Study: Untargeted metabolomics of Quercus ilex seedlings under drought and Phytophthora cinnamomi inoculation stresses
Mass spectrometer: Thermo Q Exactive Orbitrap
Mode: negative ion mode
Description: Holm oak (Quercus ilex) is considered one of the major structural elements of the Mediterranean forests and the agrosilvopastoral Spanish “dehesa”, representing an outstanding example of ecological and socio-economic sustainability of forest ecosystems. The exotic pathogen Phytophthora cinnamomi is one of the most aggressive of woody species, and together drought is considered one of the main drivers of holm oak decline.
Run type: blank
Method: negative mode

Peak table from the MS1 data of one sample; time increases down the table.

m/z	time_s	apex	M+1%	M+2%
300.880	797	4.9e5	-	-
201.932	797	4.6e5	-	-
154.905	797	4.5e5	-	-
266.882	797	4.3e5	-	-
99.925	797	4.2e5	-	-
202.918	797	3.5e5	-	-
318.881	797	3.4e5	-	-
241.913	797	3.1e5	-	-
198.959	797	2.4e5	-	-
246.886	797	2.4e5	-	-
250.866	797	2.1e5	-	-
244.897	797	1.9e5	-	-
178.977	797	1.5e6	-	-
254.926	797	8.2e5	-	-
368.867	797	3.3e5	-	-
190.897	797	2.3e5	-	-
310.879	797	2.1e5	-	-
254.889	797	2.0e5	-	-
334.869	797	1.7e5	-	-
445.803	797	1.6e5	-	-
322.913	797	1.6e5	-	-
212.938	797	1.0e6	-	-
146.923	797	4.3e5	-	-
156.900	797	2.3e5	-	-
148.919	797	1.8e5	-	-
232.931	797	1.7e5	-	-
371.900	797	1.7e5	-	-
342.874	797	1.5e5	-	-
206.885	798	3.9e5	-	-
207.898	798	2.7e5	-	-
284.915	798	2.4e6	-	-
110.985	798	1.1e6	-	-
434.864	798	6.7e5	-	-
398.857	798	5.8e5	-	-
260.888	798	5.2e5	-	-
304.862	798	3.5e5	-	-
377.815	798	2.4e5	-	-
330.879	798	2.3e5	-	-
96.519	798	2.0e5	-	-
306.860	798	1.9e5	-	-
352.861	798	1.9e5	-	-
362.886	798	1.6e5	-	-
184.957	798	1.2e6	-	-
330.870	798	8.1e5	-	-
316.853	798	7.4e5	-	-
184.943	798	6.0e5	-	-
236.887	798	4.6e5	-	-
428.846	798	3.8e5	-	-
200.890	798	3.4e5	-	-
266.904	798	2.4e5	-	-
282.920	798	1.5e5	-	-
320.886	799	1.8e5	-	-
129.936	799	1.5e5	-	-
302.865	799	4.9e5	-	-
222.950	799	3.5e5	-	-
210.950	799	3.0e5	-	-
450.828	799	2.6e5	-	-
404.874	799	2.4e5	-	-
161.884	799	2.3e5	-	-
208.884	799	2.2e5	-	-
264.923	799	2.2e5	-	-
310.915	799	2.2e5	-	-
336.887	799	1.6e6	-	-
180.931	799	5.4e5	-	-
205.887	799	2.6e5	-	-
365.883	799	2.1e5	-	-
161.897	799	2.1e5	-	-
236.964	799	1.7e5	-	-
136.863	800	2.7e6	-	-
210.884	800	1.9e6	-	-
250.944	800	1.2e6	-	-
212.881	800	1.2e6	-	-
219.951	800	5.2e5	-	-
218.918	800	3.5e5	-	-
340.876	800	2.8e5	-	-
152.925	800	2.8e5	-	-
261.873	800	2.3e5	-	-
159.886	800	4.2e5	-	-
390.848	800	2.5e5	-	-
262.921	800	2.5e5	-	-
299.850	800	2.4e5	-	-
368.824	800	2.1e5	-	-
223.951	800	1.6e5	-	-
138.860	800	5.7e5	-	-
128.967	800	2.8e5	-	-
532.840	800	2.5e5	-	-
234.761	800	2.3e5	-	-
526.823	800	1.7e5	-	-
271.876	800	1.5e5	-	-
154.923	800	1.5e5	-	-
270.889	801	9.9e5	-	-
177.957	801	4.4e5	-	-
203.889	801	5.6e5	-	-
334.860	801	2.3e5	-	-
331.819	801	1.6e5	-	-
96.960	801	2.2e6	-	-
98.974	801	1.5e6	-	-
487.775	801	2.8e5	-	-
179.892	801	2.3e5	-	-
435.803	801	2.0e5	-	-
